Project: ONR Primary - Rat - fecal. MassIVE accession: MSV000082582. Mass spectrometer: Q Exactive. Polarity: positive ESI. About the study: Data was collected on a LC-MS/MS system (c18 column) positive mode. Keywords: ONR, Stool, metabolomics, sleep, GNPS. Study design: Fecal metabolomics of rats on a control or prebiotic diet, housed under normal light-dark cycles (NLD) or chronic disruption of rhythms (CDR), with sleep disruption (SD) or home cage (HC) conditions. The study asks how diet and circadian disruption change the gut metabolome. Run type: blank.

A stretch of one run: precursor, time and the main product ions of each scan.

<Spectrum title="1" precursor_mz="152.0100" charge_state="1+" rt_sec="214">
<mz_values>88.0042 89.0018 97.0094 98.0072 100.0138 111.0202 112.0177 115.9639 133.9744 138.9796</mz_values>
<intensity_values>100 13 52 10 11 15 4 22 14 10</intensity_values>
</Spectrum>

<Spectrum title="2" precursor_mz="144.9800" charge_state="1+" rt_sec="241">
<mz_values>62.9294 103.9554 121.9660 144.9820</mz_values>
<intensity_values>19 13 100 7</intensity_values>
</Spectrum>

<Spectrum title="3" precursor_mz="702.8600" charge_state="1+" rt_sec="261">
<mz_values>59.0497 90.9766 158.9639 226.9515 362.9252</mz_values>
<intensity_values>7 57 58 100 6</intensity_values>
</Spectrum>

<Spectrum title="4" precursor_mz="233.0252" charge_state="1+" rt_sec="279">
<mz_values>87.9768 94.0796 104.0081 147.0141 174.1280</mz_values>
<intensity_values>44 5 100 32 7</intensity_values>
</Spectrum>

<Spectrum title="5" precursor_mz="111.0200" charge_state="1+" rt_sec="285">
<mz_values>69.0451 70.0654 88.0040</mz_values>
<intensity_values>79 100 63</intensity_values>
</Spectrum>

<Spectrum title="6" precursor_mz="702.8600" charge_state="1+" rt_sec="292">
<mz_values>90.9767 158.9642 226.9513 263.9765 362.9260</mz_values>
<intensity_values>55 64 100 5 5</intensity_values>
</Spectrum>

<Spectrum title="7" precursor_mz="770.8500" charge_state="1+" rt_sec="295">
<mz_values>90.9766 158.9641 192.2364 226.9514 228.2665 341.3645 492.8843 657.3508</mz_values>
<intensity_values>47 55 5 100 5 5 5 5</intensity_values>
</Spectrum>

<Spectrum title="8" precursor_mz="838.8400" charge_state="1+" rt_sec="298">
<mz_values>52.9151 90.9766 148.1897 158.9642 226.9511 362.9268 527.0218</mz_values>
<intensity_values>5 36 7 50 100 10 8</intensity_values>
</Spectrum>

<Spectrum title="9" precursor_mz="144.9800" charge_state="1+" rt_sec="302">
<mz_values>62.9294 103.9554 121.9660 144.9820</mz_values>
<intensity_values>18 12 100 7</intensity_values>
</Spectrum>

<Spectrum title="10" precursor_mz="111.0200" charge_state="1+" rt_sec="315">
<mz_values>69.0451 70.0654 78.9946</mz_values>
<intensity_values>65 100 47</intensity_values>
</Spectrum>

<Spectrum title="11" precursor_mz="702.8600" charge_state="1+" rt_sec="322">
<mz_values>90.9766 158.9642 226.9512 362.9268</mz_values>
<intensity_values>55 52 100 6</intensity_values>
</Spectrum>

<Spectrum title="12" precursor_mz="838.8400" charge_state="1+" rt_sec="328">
<mz_values>90.9765 114.0031 158.9641 226.9517 292.7430 362.9253 607.3498 713.4539 774.0014 787.1545</mz_values>
<intensity_values>50 5 60 100 6 20 6 6 6 6</intensity_values>
</Spectrum>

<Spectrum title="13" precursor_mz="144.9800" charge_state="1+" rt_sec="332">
<mz_values>62.9294 103.9554 121.9660 144.9820</mz_values>
<intensity_values>18 13 100 7</intensity_values>
</Spectrum>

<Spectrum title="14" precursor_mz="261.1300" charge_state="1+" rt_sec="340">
<mz_values>55.9083 88.9254 94.8640 106.1310 113.0520 261.1310</mz_values>
<intensity_values>5 5 5 7 6 100</intensity_values>
</Spectrum>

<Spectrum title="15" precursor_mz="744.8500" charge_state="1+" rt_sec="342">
<mz_values>64.9778 165.0676 198.1122 200.9518 336.9265</mz_values>
<intensity_values>47 7 7 100 26</intensity_values>
</Spectrum>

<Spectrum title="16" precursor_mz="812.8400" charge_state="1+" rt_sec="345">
<mz_values>64.9778 90.9767 200.9521 336.9272</mz_values>
<intensity_values>41 7 100 20</intensity_values>
</Spectrum>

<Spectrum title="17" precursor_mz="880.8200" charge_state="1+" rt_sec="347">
<mz_values>64.9777 90.9768 158.9635 200.9521 226.9523 336.9271 553.9200 603.5750 641.7492</mz_values>
<intensity_values>51 19 4 100 9 19 5 5 6</intensity_values>
</Spectrum>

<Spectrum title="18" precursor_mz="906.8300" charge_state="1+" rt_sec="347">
<mz_values>90.9766 158.9642 226.9515 362.9268</mz_values>
<intensity_values>47 58 100 15</intensity_values>
</Spectrum>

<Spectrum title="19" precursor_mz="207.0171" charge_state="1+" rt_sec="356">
<mz_values>115.9640 116.9723 133.9745 156.9906 165.9909 184.0014</mz_values>
<intensity_values>100 4 31 5 7 11</intensity_values>
</Spectrum>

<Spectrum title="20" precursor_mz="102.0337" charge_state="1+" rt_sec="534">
<mz_values>56.9652 60.0448 60.9582 71.9521 74.0603 84.9598 97.0076</mz_values>
<intensity_values>26 5 4 13 5 100 8</intensity_values>
</Spectrum>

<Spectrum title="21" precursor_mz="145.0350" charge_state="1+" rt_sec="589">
<mz_values>62.9295 84.9598 97.0079 102.9702 103.9555 121.9661 122.0192</mz_values>
<intensity_values>10 71 6 16 7 74 100</intensity_values>
</Spectrum>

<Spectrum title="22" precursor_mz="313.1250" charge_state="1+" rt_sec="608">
<mz_values>147.1237 151.0766 248.9015 266.9119 267.1219 313.1252</mz_values>
<intensity_values>5 8 13 13 9 100</intensity_values>
</Spectrum>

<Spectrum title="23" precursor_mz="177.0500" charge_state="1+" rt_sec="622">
<mz_values>88.0216 98.9843 119.0489 149.0235</mz_values>
<intensity_values>15 8 7 100</intensity_values>
</Spectrum>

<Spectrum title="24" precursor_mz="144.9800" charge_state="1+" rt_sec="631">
<mz_values>62.9294 103.9555 121.9660 144.9821</mz_values>
<intensity_values>19 14 100 6</intensity_values>
</Spectrum>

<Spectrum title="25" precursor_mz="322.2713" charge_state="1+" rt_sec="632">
<mz_values>64.9779 69.8836 91.0544 190.8313 198.1270 322.2722</mz_values>
<intensity_values>7 4 54 5 9 100</intensity_values>
</Spectrum>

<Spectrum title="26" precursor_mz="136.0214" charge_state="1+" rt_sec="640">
<mz_values>70.9421 93.0699 94.0652 121.0884 136.0216</mz_values>
<intensity_values>4 2 3 2 100</intensity_values>
</Spectrum>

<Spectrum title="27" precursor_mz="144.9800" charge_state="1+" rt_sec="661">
<mz_values>62.9294 103.9554 121.9660 144.9820</mz_values>
<intensity_values>18 12 100 6</intensity_values>
</Spectrum>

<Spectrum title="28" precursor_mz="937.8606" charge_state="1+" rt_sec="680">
<mz_values>53.9743 59.0171 63.9700 86.0493 157.7994 170.9834 213.0077 214.9861 229.0016 232.9971 247.0117 373.7532 455.3882</mz_values>
<intensity_values>5 5 6 5 6 5 18 47 100 9 24 6 6</intensity_values>
</Spectrum>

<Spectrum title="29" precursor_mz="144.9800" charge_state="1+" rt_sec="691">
<mz_values>62.9294 103.9555 121.9660 144.9820</mz_values>
<intensity_values>20 13 100 7</intensity_values>
</Spectrum>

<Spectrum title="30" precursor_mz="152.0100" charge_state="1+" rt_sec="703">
<mz_values>88.0042 89.0018 97.0094 98.0072 100.0141 111.0201 115.9640 116.9717 133.9744 138.9798</mz_values>
<intensity_values>100 11 61 11 10 22 22 5 16 10</intensity_values>
</Spectrum>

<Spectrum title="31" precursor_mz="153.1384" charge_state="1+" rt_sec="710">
<mz_values>88.0044 89.0019 90.0007 97.0093 98.0073 100.0142 101.0109 112.0181 115.9642 117.9594 126.0666 135.9704 140.9756 153.1384</mz_values>
<intensity_values>32 79 6 23 48 23 16 15 10 14 5 5 11 100</intensity_values>
</Spectrum>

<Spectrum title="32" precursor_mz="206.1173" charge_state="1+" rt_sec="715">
<mz_values>115.9640 116.0531 116.9718 133.9745 156.9903 165.9911 184.0010 206.1177</mz_values>
<intensity_values>100 4 6 34 5 6 13 7</intensity_values>
</Spectrum>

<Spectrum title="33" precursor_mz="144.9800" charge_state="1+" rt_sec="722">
<mz_values>62.9294 103.9555 121.9660 144.9820</mz_values>
<intensity_values>20 13 100 6</intensity_values>
</Spectrum>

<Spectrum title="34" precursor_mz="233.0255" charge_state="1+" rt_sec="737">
<mz_values>56.9346 68.0973 87.9770 104.0084 105.0036 147.0143 187.8823</mz_values>
<intensity_values>4 5 61 100 9 29 7</intensity_values>
</Spectrum>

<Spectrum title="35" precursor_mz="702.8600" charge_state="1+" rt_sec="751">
<mz_values>50.9143 90.9765 121.8934 151.8682 152.1201 158.9640 163.8991 218.2263 226.9517 317.1679 362.9267 483.6924</mz_values>
<intensity_values>4 70 6 5 5 80 6 6 100 5 6 5</intensity_values>
</Spectrum>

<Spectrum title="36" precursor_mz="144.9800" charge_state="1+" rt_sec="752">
<mz_values>62.9294 103.9554 121.9660 144.9820</mz_values>
<intensity_values>17 13 100 7</intensity_values>
</Spectrum>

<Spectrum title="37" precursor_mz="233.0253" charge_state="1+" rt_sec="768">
<mz_values>87.9768 104.0082 105.0038 105.0706 127.0996 147.0137</mz_values>
<intensity_values>55 100 12 6 7 14</intensity_values>
</Spectrum>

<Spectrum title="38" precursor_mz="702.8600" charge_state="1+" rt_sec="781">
<mz_values>90.9766 155.8932 158.9638 226.9513 245.2132 262.9653 362.9269 429.0786 632.3284</mz_values>
<intensity_values>77 4 61 100 4 4 14 4 5</intensity_values>
</Spectrum>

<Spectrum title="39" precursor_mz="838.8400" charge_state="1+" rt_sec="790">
<mz_values>90.9767 158.9639 167.8918 176.2094 226.9515 328.6858 362.9276 480.2203 836.6205</mz_values>
<intensity_values>35 57 5 6 100 6 9 6 6</intensity_values>
</Spectrum>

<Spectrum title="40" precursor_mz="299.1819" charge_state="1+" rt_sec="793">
<mz_values>105.9996 162.9975 253.1745 278.1697 299.1819</mz_values>
<intensity_values>6 11 11 6 100</intensity_values>
</Spectrum>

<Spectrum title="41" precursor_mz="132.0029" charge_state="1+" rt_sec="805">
<mz_values>54.9306 62.9296 88.0043 89.0024 90.9765 91.0545 97.0095 98.0076 113.0396 115.9642 117.9596 121.9666</mz_values>
<intensity_values>7 36 100 42 92 11 71 28 7 10 11 11</intensity_values>
</Spectrum>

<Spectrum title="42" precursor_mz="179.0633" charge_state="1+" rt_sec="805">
<mz_values>88.0216 164.0399 179.0636</mz_values>
<intensity_values>6 4 100</intensity_values>
</Spectrum>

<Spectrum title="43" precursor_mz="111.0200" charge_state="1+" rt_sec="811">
<mz_values>69.0451 70.0655</mz_values>
<intensity_values>100 76</intensity_values>
</Spectrum>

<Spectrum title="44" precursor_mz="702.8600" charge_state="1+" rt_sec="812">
<mz_values>90.9766 158.9640 226.9514 294.9395 362.9276</mz_values>
<intensity_values>60 61 100 4 9</intensity_values>
</Spectrum>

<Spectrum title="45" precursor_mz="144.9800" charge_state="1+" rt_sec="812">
<mz_values>62.9294 103.9554 121.9660 144.9820</mz_values>
<intensity_values>18 13 100 6</intensity_values>
</Spectrum>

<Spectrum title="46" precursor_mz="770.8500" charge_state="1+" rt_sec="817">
<mz_values>90.9766 158.9640 212.7729 226.9514 294.9385 362.9278 725.1912</mz_values>
<intensity_values>69 67 4 100 7 7 5</intensity_values>
</Spectrum>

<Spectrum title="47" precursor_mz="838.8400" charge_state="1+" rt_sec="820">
<mz_values>90.9766 158.9642 226.9289 226.9513 362.9273</mz_values>
<intensity_values>53 69 5 100 4</intensity_values>
</Spectrum>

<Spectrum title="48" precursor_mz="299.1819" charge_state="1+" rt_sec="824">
<mz_values>54.8772 67.6454 70.5512 71.6301 71.7106 74.6146 299.1813</mz_values>
<intensity_values>4 5 5 4 5 5 100</intensity_values>
</Spectrum>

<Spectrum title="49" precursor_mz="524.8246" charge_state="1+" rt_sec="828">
<mz_values>184.8887 252.8761 320.8631</mz_values>
<intensity_values>100 68 35</intensity_values>
</Spectrum>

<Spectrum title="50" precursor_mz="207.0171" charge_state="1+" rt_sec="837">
<mz_values>115.9639 116.9721 133.9745 156.9906 165.9908 184.0013</mz_values>
<intensity_values>100 5 32 5 8 11</intensity_values>
</Spectrum>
